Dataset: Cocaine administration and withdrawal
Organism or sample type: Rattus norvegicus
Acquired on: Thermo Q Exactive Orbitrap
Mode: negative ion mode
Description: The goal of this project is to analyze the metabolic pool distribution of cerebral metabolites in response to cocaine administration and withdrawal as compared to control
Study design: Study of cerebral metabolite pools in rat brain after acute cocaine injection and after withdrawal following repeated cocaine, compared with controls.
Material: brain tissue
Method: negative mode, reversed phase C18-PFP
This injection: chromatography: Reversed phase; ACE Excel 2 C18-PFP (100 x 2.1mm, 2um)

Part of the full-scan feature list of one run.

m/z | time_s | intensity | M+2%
708.0 | 355 | 6.6e3 | -
596.0 | 355 | 2.1e4 | -
954.4 | 355 | 1.7e4 | -
326.3 | 355 | 1.5e4 | -
970.9 | 355 | 1.0e4 | -
708.9 | 355 | 1.0e4 | -
804.4 | 355 | 6.9e3 | -
772.1 | 355 | 6.7e3 | -
770.6 | 355 | 6.4e3 | -
995.1 | 355 | 6.2e3 | -
712.2 | 355 | 6.2e3 | -
578.6 | 355 | 5.8e3 | -
582.1 | 355 | 2.6e4 | -
369.4 | 355 | 1.4e4 | -
669.3 | 355 | 1.1e4 | -
705.5 | 355 | 7.3e3 | -
229.2 | 355 | 7.2e3 | -
337.4 | 356 | 2.0e4 | -
886.0 | 356 | 1.7e4 | -
748.6 | 356 | 1.4e4 | -
887.3 | 356 | 1.1e4 | -
732.5 | 356 | 1.0e4 | -
607.5 | 356 | 1.0e4 | -
665.5 | 356 | 9.6e3 | -
758.9 | 356 | 8.6e3 | -
441.3 | 356 | 7.1e3 | -
968.0 | 356 | 6.1e3 | -
746.6 | 356 | 6.1e3 | -
695.9 | 356 | 5.6e3 | -
864.0 | 356 | 2.0e4 | -
382.3 | 356 | 1.8e4 | -
828.2 | 356 | 1.4e4 | -
667.7 | 356 | 1.2e4 | -
982.9 | 356 | 1.2e4 | -
885.3 | 356 | 1.1e4 | -
946.9 | 356 | 1.1e4 | -
250.9 | 356 | 1.0e4 | -
372.9 | 356 | 1.0e4 | -
813.6 | 356 | 9.0e3 | -
997.1 | 356 | 8.9e3 | -
920.4 | 356 | 7.8e3 | -
988.2 | 356 | 7.6e3 | -
880.6 | 356 | 7.1e3 | -
812.7 | 356 | 5.8e3 | -
632.7 | 357 | 3.9e4 | -
930.2 | 357 | 2.3e4 | -
981.3 | 357 | 1.9e4 | -
791.6 | 357 | 1.4e4 | -
622.7 | 357 | 1.3e4 | -
241.3 | 357 | 1.2e4 | -
882.3 | 357 | 1.2e4 | -
945.7 | 357 | 1.1e4 | -
909.6 | 357 | 9.6e3 | -
994.1 | 357 | 9.4e3 | -
863.4 | 357 | 2.8e4 | -
280.3 | 357 | 2.6e4 | -
309.3 | 357 | 1.4e4 | -
975.9 | 357 | 1.2e4 | -
708.6 | 357 | 1.2e4 | -
995.7 | 357 | 1.2e4 | -
519.5 | 357 | 1.1e4 | -
962.0 | 357 | 1.1e4 | -
672.5 | 357 | 9.0e3 | -
803.7 | 357 | 8.9e3 | -
437.3 | 357 | 7.1e3 | -
881.3 | 357 | 6.5e3 | -
242.3 | 357 | 5.9e3 | -
353.0 | 358 | 2.2e4 | -
932.7 | 358 | 1.3e4 | -
709.6 | 358 | 1.2e4 | -
939.3 | 358 | 1.1e4 | -
942.3 | 358 | 9.2e3 | -
993.1 | 358 | 8.0e3 | -
328.3 | 358 | 7.5e3 | -
431.2 | 358 | 5.9e3 | -
896.7 | 358 | 2.7e4 | -
398.4 | 358 | 2.2e4 | -
326.6 | 358 | 1.7e4 | -
173.0 | 358 | 1.5e4 | -
693.7 | 358 | 1.4e4 | -
926.1 | 358 | 1.4e4 | -
952.0 | 358 | 1.3e4 | -
538.7 | 358 | 1.2e4 | -
841.3 | 358 | 1.2e4 | -
811.5 | 358 | 1.1e4 | -
677.2 | 358 | 1.0e4 | -
691.8 | 358 | 9.7e3 | -
745.6 | 358 | 9.5e3 | -
919.3 | 358 | 9.0e3 | -
857.2 | 358 | 8.6e3 | -
603.4 | 358 | 8.3e3 | -
389.0 | 358 | 7.0e3 | -
506.5 | 358 | 6.6e3 | -
732.7 | 358 | 1.1e4 | -
512.6 | 358 | 8.7e3 | -
376.5 | 359 | 3.3e4 | -
914.7 | 359 | 1.9e4 | -
754.5 | 359 | 1.6e4 | -
726.5 | 359 | 1.4e4 | -
673.6 | 359 | 1.4e4 | -
